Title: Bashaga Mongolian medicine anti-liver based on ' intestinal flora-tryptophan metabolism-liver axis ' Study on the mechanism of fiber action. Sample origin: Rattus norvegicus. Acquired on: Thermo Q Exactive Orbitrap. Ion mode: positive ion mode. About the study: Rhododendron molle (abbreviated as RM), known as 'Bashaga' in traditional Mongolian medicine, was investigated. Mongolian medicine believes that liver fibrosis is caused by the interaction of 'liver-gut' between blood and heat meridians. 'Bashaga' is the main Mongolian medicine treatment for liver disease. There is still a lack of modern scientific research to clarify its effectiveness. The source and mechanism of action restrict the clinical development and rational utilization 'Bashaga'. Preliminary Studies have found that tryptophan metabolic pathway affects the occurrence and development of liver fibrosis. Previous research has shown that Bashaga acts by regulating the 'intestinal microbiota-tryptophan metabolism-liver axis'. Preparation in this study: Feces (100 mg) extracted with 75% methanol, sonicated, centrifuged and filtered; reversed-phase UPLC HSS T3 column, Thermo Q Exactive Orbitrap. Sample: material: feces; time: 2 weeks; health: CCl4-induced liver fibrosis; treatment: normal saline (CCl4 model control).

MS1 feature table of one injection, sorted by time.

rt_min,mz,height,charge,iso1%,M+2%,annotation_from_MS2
3.98,311.2217,3.3e6,-,-,-,C18H31O4+
3.98,293.2111,2.0e6,1,25,-,
4.01,329.1836,4.6e6,-,-,-,
4.05,381.3113,1.4e7,1,23,2,
4.05,373.2740,6.5e6,1,28,3,
4.05,355.2633,4.9e6,1,23,-,C24H35O2+
4.09,385.3426,4.2e6,1,25,-,C22H45N2O3+
4.09,112.0184,2.1e6,-,-,-,
4.12,124.0873,7.9e6,1,8,-,
4.16,331.0814,2.3e6,-,-,-,
4.20,359.1854,3.2e6,1,24,-,C21H27O5+
4.20,243.1018,3.1e6,-,-,-,Equol; C15H14O3 [M+H]+
4.23,333.2425,2.2e6,1,26,-,C21H33O3+
4.27,274.2741,8.7e6,1,17,-,
4.31,124.0873,6.6e6,-,-,-,
4.34,228.2688,7.0e6,1,15,-,C15H34N+
4.34,261.1487,3.0e6,1,18,-,C16H21O3+
4.34,318.3004,2.5e6,1,21,-,
4.38,209.1538,2.9e6,-,-,-,C13H21O2+
4.42,329.2476,1.1e7,1,22,-,C22H33O2+
4.42,297.2426,4.2e6,1,18,-,
4.42,279.2320,4.2e6,1,19,-,
4.42,442.3013,2.8e6,-,-,-,
4.42,355.2457,2.7e6,1,20,-,
4.42,347.2582,2.7e6,1,22,-,C22H35O3+
4.45,482.3303,4.3e6,1,36,-,C27H48NO4S+
4.49,387.3581,2.2e6,-,-,-,C22H47N2O3+
4.53,373.2738,3.0e6,1,29,-,
4.53,391.2843,2.6e6,1,28,-,
4.56,302.2690,7.8e6,1,17,-,
4.56,355.2631,2.0e6,1,22,-,
4.64,242.2843,2.9e6,1,16,-,
4.64,363.2530,2.5e6,-,-,-,C22H35O4+
4.75,482.3303,4.1e6,1,32,-,C27H48NO4S+
4.82,423.3217,8.9e6,1,26,-,
4.82,124.0872,7.1e6,1,6,-,
4.82,457.3313,6.6e6,1,31,-,C29H45O4+
4.82,480.3145,5.5e6,1,28,-,
4.82,389.2687,3.2e6,1,25,-,C24H37O4+
4.82,439.3209,2.5e6,1,32,-,C29H43O3+
4.85,595.3488,7.7e6,1,36,7,
4.85,102.0344,4.7e6,-,-,-,
4.85,500.3429,3.0e6,1,25,6,
4.85,473.3629,2.3e6,1,36,-,
4.85,256.2999,2.1e6,1,16,-,C17H38N+
4.85,617.3308,2.0e6,1,33,-,
4.96,330.2639,4.8e6,1,20,-,C18H36NO4+
4.96,412.2541,2.0e6,-,-,-,
5.00,139.9880,4.7e6,-,-,-,
5.00,910.7240,3.1e6,1,59,-,
5.00,324.2016,2.0e6,-,-,-,
5.07,367.3320,2.4e6,1,20,-,C22H43N2O2+
5.07,455.3522,2.3e6,-,-,-,
5.11,124.0872,5.4e6,-,-,-,
5.11,318.3003,3.1e6,1,23,-,
5.15,270.3155,1.1e8,1,19,2,C18H40N+
5.15,302.3053,5.2e6,1,22,-,
5.15,471.3470,5.1e6,1,34,-,
5.15,300.2897,4.3e6,1,16,-,
5.15,514.3223,2.7e6,-,-,-,
5.18,357.2787,3.1e8,1,27,3,
5.18,373.2008,2.0e7,1,24,-,C22H29O5+
5.18,391.2114,1.4e7,1,24,-,
5.18,339.2683,9.1e6,1,23,-,C24H35O+
5.18,221.1537,7.2e6,1,16,-,C14H21O2+
5.18,182.9853,4.2e6,1,6,-,
5.18,161.1325,3.6e6,1,11,-,C12H17+
5.18,375.2894,3.2e6,-,-,-,
5.18,288.2897,3.0e6,1,21,-,
5.18,275.2006,2.4e6,1,20,-,C18H27O2+
5.18,167.0129,2.3e6,-,-,-,
5.25,111.0395,2.5e6,-,-,-,
5.29,139.9880,4.3e6,-,-,-,
5.33,597.3645,1.2e8,1,36,8,
5.33,180.1020,9.7e6,1,10,-,
5.33,439.3571,3.1e6,1,33,-,
5.33,651.2833,2.5e6,1,39,31,
5.36,270.3156,2.9e8,1,20,2,
5.36,619.3462,1.6e7,1,36,7,
5.36,595.3489,5.1e6,1,53,-,
5.36,471.3470,4.8e6,1,31,-,
5.36,453.3363,3.0e6,1,35,-,C30H45O3+
5.36,558.3847,2.0e6,1,27,-,
5.40,457.3677,2.9e6,1,34,-,C30H49O3+
5.44,282.2792,8.1e6,1,17,-,
5.44,300.2897,5.5e6,1,22,-,
5.47,135.0806,5.1e6,1,10,-,C9H11O+
5.51,391.2843,6.3e7,1,26,3,
5.51,373.2738,1.4e7,1,26,3,
5.51,470.2962,7.0e6,1,24,5,
5.51,443.2885,2.0e6,1,26,-,
5.54,355.2633,6.6e6,1,24,-,C24H35O2+
5.62,139.9880,5.1e6,-,-,-,
5.62,297.2425,2.2e6,1,21,-,
5.62,279.2320,2.1e6,1,18,-,
5.65,357.2788,1.8e7,1,24,-,
5.65,421.3064,2.3e6,1,30,-,C24H41N2O4+
5.69,302.3055,5.2e6,1,20,10,
5.69,425.3415,2.4e6,1,29,-,C29H45O2+
5.76,124.0872,5.0e6,1,6,-,
5.76,457.3314,3.2e6,1,32,-,C29H45O4+
5.76,311.1853,3.1e6,1,17,-,
5.76,466.3354,2.2e6,1,30,-,C27H48NO3S+
5.83,426.2615,7.1e6,1,19,-,
5.91,391.2842,3.1e7,1,27,46,
5.91,376.2594,3.0e7,1,21,3,
5.91,373.2738,1.8e7,1,27,4,
5.91,298.3469,1.6e7,1,21,2,C20H44N+
5.91,355.2632,1.3e7,1,24,-,
5.91,413.2663,5.6e6,1,24,-,
5.91,398.2414,4.3e6,1,22,-,
5.91,309.2577,2.8e6,1,23,-,C23H33+
5.98,439.3571,9.3e6,1,32,-,
5.98,300.2897,7.1e6,1,19,-,
5.98,457.3677,3.2e6,1,36,-,C30H49O3+
5.98,421.3465,2.6e6,1,34,-,
6.01,415.2115,1.1e7,1,26,-,
6.01,528.3379,8.7e6,1,27,5,C24H50NO11+
6.01,437.1936,4.2e6,1,27,-,
6.01,440.2772,4.1e6,1,17,-,
6.01,460.2695,2.2e6,-,-,-,
6.12,371.2582,2.5e6,1,24,-,
6.23,443.3523,9.1e6,1,30,4,C29H47O3+
6.23,425.3416,6.2e6,-,-,-,C29H45O2+
6.23,542.3173,2.6e6,1,31,-,
6.27,183.0807,3.5e7,1,14,1,
6.27,441.3365,1.2e7,1,28,-,C29H45O3+
6.27,459.3471,5.9e6,1,31,-,C29H47O4+
6.27,118.0655,3.4e6,-,-,-,
6.27,423.3257,3.2e6,1,32,-,C29H43O2+
6.27,483.3448,2.0e6,1,37,-,
6.30,130.1593,2.2e7,1,0,-,
6.38,209.1538,3.9e6,1,14,-,C13H21O2+
6.38,284.2949,2.1e6,1,16,-,
6.49,440.2774,2.6e7,1,23,3,
6.49,427.3574,9.2e6,1,29,-,C29H47O2+
6.49,409.3468,2.4e6,1,35,-,C29H45O+
6.49,326.3783,2.3e6,1,23,-,C22H48N+
6.49,415.2117,2.1e6,1,28,-,
6.56,457.3678,6.8e6,1,32,6,C30H49O3+
6.56,439.3572,5.3e6,1,34,-,
6.63,586.3798,4.3e6,1,29,7,
6.63,124.0872,2.0e6,-,-,-,
6.67,441.3365,7.7e6,1,31,-,C29H45O3+
6.67,478.2931,6.5e6,1,24,-,
6.67,423.3257,2.9e6,1,35,-,
6.70,357.2788,3.0e8,1,27,3,
6.70,785.5922,6.2e7,1,52,14,
6.70,339.2684,2.0e7,1,27,-,
6.70,807.5741,1.2e7,-,-,-,
6.70,375.2894,7.9e6,1,30,-,
6.70,500.2596,7.3e6,-,-,-,
6.70,321.2578,3.6e6,1,25,-,C24H33+
6.70,415.2816,3.4e6,-,-,-,
6.70,215.1796,3.4e6,1,19,-,
6.70,531.2730,3.3e6,1,33,34,
6.70,604.3246,3.1e6,1,31,-,
6.70,243.2108,2.7e6,-,-,-,
6.70,488.2461,2.2e6,1,31,75,
6.74,146.0602,2.1e6,1,7,-,
6.77,373.2737,1.3e7,1,24,-,
6.77,355.2632,1.2e7,1,29,17,
6.77,408.3108,2.6e6,1,25,-,
6.81,520.3400,9.4e6,1,28,5,LPC 18:2; C26H50NO7P [M+H]+
6.81,149.0963,6.2e6,1,11,-,
6.81,427.3572,4.6e6,1,36,-,C29H47O2+
6.81,263.1643,3.0e6,1,18,-,
6.81,409.3464,2.4e6,1,32,-,C29H45O+
6.85,437.3415,8.7e6,1,34,-,C30H45O2+
6.85,455.3520,7.1e6,1,30,-,
6.96,457.3315,8.3e6,1,29,-,C29H45O4+
6.96,139.9880,7.2e6,-,-,-,
6.99,473.3629,3.5e6,-,-,-,
7.03,112.0184,4.7e6,-,-,-,
7.03,102.0344,3.8e6,-,-,-,
7.10,488.3172,2.9e6,1,31,-,
7.14,457.3678,1.0e8,1,33,5,C30H49O3+
7.14,439.3573,7.4e7,1,32,5,
7.14,154.9904,3.3e7,1,4,-,
7.14,421.3466,2.2e7,1,29,-,
7.14,113.9641,9.4e6,-,-,-,
7.14,381.3153,3.8e6,1,34,-,C27H41O+
7.14,399.3260,3.0e6,1,29,-,C27H43O2+
7.14,219.1745,2.4e6,1,15,-,
7.14,476.2751,2.3e6,-,-,-,
7.14,644.4216,2.2e6,1,28,7,
7.14,318.7062,2.1e6,-,-,-,
7.14,409.3467,2.1e6,1,25,-,
7.14,152.9951,2.0e6,-,-,-,
7.14,124.0872,2.0e6,-,-,-,
7.17,454.2931,5.1e7,1,23,4,LPE 16:0; C21H44NO7P [M+H]+
7.25,371.2946,1.0e7,1,25,-,C25H39O2+
7.25,257.2112,2.1e6,-,-,-,
7.32,496.3400,1.7e7,1,26,5,LPC 16:0; C24H50NO7P [M+H]+
7.32,357.2789,2.3e6,-,-,-,
7.36,110.0205,2.5e7,-,-,-,
7.36,110.5222,2.2e6,-,-,-,
7.39,102.0344,3.0e6,-,-,-,
7.43,329.2687,2.9e6,1,17,-,
7.43,443.1832,2.1e6,1,23,-,
7.43,351.2508,2.1e6,1,20,-,
7.47,279.2320,4.5e6,1,20,-,
7.47,522.3558,2.7e6,1,29,-,LPC 18:1; C26H52NO7P [M+H]+
7.47,415.3208,2.0e6,1,33,-,C27H43O3+
7.50,353.2687,5.9e6,1,24,-,
7.50,393.2612,3.1e6,1,24,-,
7.58,480.3087,4.2e6,1,28,-,LPE 18:1; C23H46NO7P [M+H]+
7.61,438.2981,3.1e6,-,-,-,
7.68,409.3466,1.3e7,1,29,-,C29H45O+
7.68,427.3573,1.3e7,1,32,-,
7.68,124.0872,2.9e6,-,-,-,
7.68,205.1589,2.1e6,-,-,-,
7.72,522.3559,1.1e7,1,29,5,LPC 18:1; C26H52NO7P [M+H]+
7.76,443.3522,1.2e7,1,32,-,
7.76,281.2476,9.8e6,1,18,-,FA 18:2; C18H32O2 [M+H]+
7.76,235.1694,7.0e6,1,14,-,
7.76,425.3416,4.5e6,1,29,-,
7.79,277.2163,3.0e6,1,17,-,C18H29O2+
7.79,249.1850,2.2e6,1,22,-,
7.79,337.2373,2.0e6,-,-,-,C20H33O4+
7.90,455.3520,2.3e6,1,30,-,
7.94,263.2370,4.3e6,-,-,-,
7.94,124.0873,2.7e6,-,-,-,
7.98,351.2507,2.8e6,1,19,-,
8.01,154.9904,3.5e7,1,4,-,
8.01,113.9641,8.9e6,-,-,-,
8.01,169.9775,7.8e6,1,4,-,
8.01,152.9951,2.1e6,-,-,-,
8.01,196.0170,2.0e6,-,-,-,
8.05,423.3621,3.1e6,1,30,-,
8.08,277.1800,1.1e7,1,19,-,
8.08,262.1440,4.4e6,1,13,-,
8.08,409.3465,3.1e6,1,35,-,C29H45O+
8.16,425.3416,2.3e6,1,36,-,C29H45O2+
8.19,439.3573,4.1e6,1,31,-,
8.27,459.3471,3.3e6,1,32,-,C29H47O4+
8.27,441.3367,3.2e6,1,30,-,
8.34,124.0872,4.1e6,-,-,-,
8.38,379.2844,3.4e6,1,25,-,C23H39O4+
8.41,281.2477,3.2e6,1,20,-,C18H33O2+
8.48,149.0235,3.0e7,1,9,-,
8.48,124.0873,1.5e7,1,6,-,
8.48,279.1592,4.9e6,1,17,-,
8.48,205.0861,3.9e6,1,13,-,C12H13O3+
8.48,190.0501,2.6e6,1,11,-,C10H8NO3+
8.52,110.0205,6.5e7,-,-,-,
8.52,182.9854,1.1e7,-,-,-,
8.52,110.5222,5.4e6,-,-,-,
8.52,279.2320,5.1e6,1,17,-,
8.52,109.0229,4.2e6,-,-,-,
8.52,297.2425,3.2e6,1,23,-,
8.52,223.9885,3.1e6,-,-,-,
8.52,109.5221,2.4e6,-,-,-,
8.52,199.9881,2.3e6,-,-,-,
8.52,158.9615,2.2e6,-,-,-,
8.52,141.9588,2.1e6,-,-,-,
8.56,283.2632,1.0e7,1,17,-,
8.56,441.3728,6.0e6,1,29,-,C30H49O2+
8.59,455.3521,3.0e7,1,32,4,
8.59,437.3416,8.2e6,1,32,-,C30H45O2+
8.59,359.2945,5.9e6,1,24,-,C24H39O2+
8.59,265.2527,5.6e6,1,24,-,C18H34O2 [M+H-H2O]+
8.63,441.3368,2.9e6,1,34,-,C29H45O3+
8.70,482.3242,2.9e6,1,27,-,
8.74,353.2686,5.7e6,1,24,-,
8.77,110.0205,6.2e7,1,0,-,
8.77,154.9904,4.1e7,1,4,-,
8.77,283.2633,1.9e7,1,18,-,
8.77,265.2527,1.8e7,1,19,-,C18H34O2 [M+H-H2O]+
8.77,139.9880,1.7e7,-,-,-,
8.77,182.9854,1.5e7,-,-,-,
8.77,169.9775,1.2e7,-,-,-,
8.77,113.9641,1.1e7,-,-,-,
8.77,396.2196,1.1e7,-,-,-,
8.77,423.3622,1.1e7,1,33,5,
8.77,425.3415,7.1e6,1,29,-,
8.77,141.9835,6.1e6,-,-,-,
8.77,124.0872,5.8e6,-,-,-,
8.77,223.9885,5.3e6,-,-,-,
8.77,110.5222,5.1e6,-,-,-,
8.77,109.0229,3.8e6,1,7,5,
8.77,247.2421,3.7e6,1,19,-,C18H31+
8.77,138.9955,3.6e6,-,-,-,
8.77,398.2201,3.6e6,-,-,-,
8.77,199.9882,3.5e6,-,-,-,
8.77,165.9831,3.3e6,-,-,-,
8.77,357.2788,2.7e6,1,29,-,
8.77,158.9615,2.7e6,-,-,-,
8.77,141.9588,2.6e6,-,-,-,
8.77,407.3312,2.6e6,1,29,-,C29H43O+
8.77,196.0171,2.4e6,-,-,-,
8.77,152.9951,2.4e6,-,-,-,
8.77,171.9931,2.3e6,-,-,-,
8.77,466.3057,2.3e6,-,-,-,
8.77,205.0172,2.0e6,-,-,-,
8.81,427.3573,2.6e7,1,30,4,C29H47O2+
8.81,409.3466,2.3e7,1,29,5,
8.81,177.1640,4.4e6,1,12,-,
8.81,391.3361,3.6e6,1,33,-,
8.84,441.3729,1.2e7,1,34,6,C30H49O2+
8.84,697.5222,4.8e6,-,-,-,
8.88,324.2898,2.2e7,1,20,-,
8.88,512.3796,2.2e6,1,28,-,C25H54NO9+
8.92,507.3693,2.9e6,2,48,-,
8.95,524.3714,5.2e6,1,26,5,LPC 18:0; C26H54NO7P [M+H]+
8.95,468.3534,2.6e6,1,25,-,
8.99,365.3052,3.6e6,1,23,-,C23H41O3+
8.99,485.3562,3.4e6,2,46,-,
8.99,365.2688,2.2e6,-,-,-,C22H37O4+
9.02,457.3679,7.1e6,1,31,-,C30H49O3+
9.02,463.3429,3.0e6,2,47,-,
9.02,371.2946,2.5e6,-,-,-,C25H39O2+
9.06,424.3272,2.5e6,1,19,-,
9.06,441.3302,2.4e6,2,45,-,
9.10,299.2583,1.3e7,1,18,7,
9.10,411.3260,4.3e6,1,31,-,
9.10,820.5989,3.5e6,1,44,-,
9.10,281.2477,3.0e6,-,-,-,
9.10,253.2527,2.7e6,-,-,-,C17H33O+
9.10,309.2426,2.0e6,-,-,-,
9.13,124.0873,1.4e7,1,6,-,
9.13,380.3009,3.0e6,1,24,-,
9.17,441.3731,3.9e8,1,33,5,C30H49O2+
9.17,423.3624,2.4e8,1,33,5,
9.17,455.3346,1.9e7,1,26,12,C24H48NaO6+
9.17,405.3519,1.5e7,1,30,-,
9.17,217.1953,1.0e7,1,13,-,C16H25+
9.17,203.1797,9.2e6,1,13,-,C15H23+
9.17,221.1902,7.3e6,1,13,-,
9.17,219.1745,6.9e6,1,15,-,
9.17,207.1746,6.9e6,1,11,-,
9.17,189.1640,6.4e6,1,13,-,
9.17,247.2058,6.4e6,1,16,-,C17H27O+
9.17,776.5731,6.2e6,1,49,12,C38H82NO14+
9.17,233.1902,5.5e6,-,-,-,C16H25O+
9.17,177.1640,4.9e6,1,9,-,
9.17,201.1640,4.0e6,1,14,-,
9.17,365.3205,3.8e6,1,27,-,
9.17,175.1484,3.8e6,-,-,-,
9.17,229.1953,3.5e6,1,25,-,
9.17,195.1746,3.3e6,-,-,-,
9.17,466.3296,3.1e6,-,-,-,
9.17,149.1327,2.7e6,-,-,-,
9.17,315.2685,2.7e6,-,-,-,
9.17,133.1014,2.4e6,-,-,-,
9.17,355.2822,2.2e6,-,-,-,
9.20,139.9880,1.6e7,-,-,-,
9.20,732.5468,6.2e6,1,40,-,
9.20,383.3311,6.2e6,1,31,-,C27H43O+
9.20,482.3997,4.3e6,1,37,-,
9.20,215.1796,3.8e6,-,-,-,
9.20,245.1901,3.4e6,-,-,-,
9.20,411.3625,3.1e6,1,35,-,
9.20,205.1589,2.8e6,-,-,-,
9.20,191.1796,2.7e6,-,-,-,
9.20,163.1483,2.3e6,-,-,-,
9.20,161.1327,2.3e6,-,-,-,
9.20,147.1170,2.2e6,-,-,-,
9.20,469.3295,2.2e6,1,38,-,
9.20,193.1589,2.1e6,-,-,-,
9.20,441.4048,2.0e6,-,-,-,
9.24,688.5204,9.6e6,1,38,-,
9.24,499.3244,2.0e6,-,-,-,
9.31,644.4944,6.4e6,1,32,-,
9.34,600.4683,6.7e6,1,34,7,C30H62O10 [M+NH4]+
9.34,255.2320,2.1e6,-,-,-,C16H31O2+
9.38,293.2476,4.7e6,1,19,-,
9.38,556.4422,4.1e6,1,32,-,
9.38,269.2476,3.2e6,1,17,-,
9.38,455.3522,3.0e6,1,28,-,
9.45,512.4164,3.7e6,1,29,-,
9.48,468.3900,3.5e6,1,27,-,
9.51,300.2899,1.4e7,1,18,-,
9.51,407.3160,2.8e6,-,-,-,C25H43O4+
9.51,570.4215,2.0e6,1,31,-,
9.55,337.2738,4.0e7,1,21,-,C21H37O3+
9.55,263.2372,3.8e7,1,20,-,C18H31O+
9.55,355.2844,3.8e7,1,22,-,C21H39O4+
9.55,245.2266,1.3e7,1,19,-,C18H29+
9.55,226.6191,4.2e6,-,-,-,
9.55,247.1324,3.6e6,-,-,-,
9.59,526.3953,2.6e6,1,29,-,C26H56NO9+
9.62,139.9881,1.6e7,-,-,-,
9.66,439.3574,2.4e8,1,33,5,
9.66,421.3466,7.1e7,1,33,-,
9.66,381.3154,7.0e6,1,26,-,C27H41O+
9.66,245.1901,6.5e6,1,19,-,C17H25O+
9.66,219.1745,5.9e6,1,15,-,
9.66,409.3467,4.0e6,1,39,-,
9.66,457.3677,3.4e6,1,37,-,C30H49O3+
9.66,313.2527,3.4e6,1,19,-,
9.66,207.1746,3.4e6,-,-,-,
9.66,479.3136,3.3e6,1,34,-,
9.66,203.1796,3.0e6,-,-,-,C15H23+
9.66,403.3363,2.7e6,1,33,-,
9.66,201.1639,2.4e6,-,-,-,
9.66,480.3840,2.1e6,-,-,-,
9.66,273.2214,2.1e6,-,-,-,
9.69,279.2320,3.5e6,1,21,-,
9.69,482.3692,3.4e6,1,24,-,
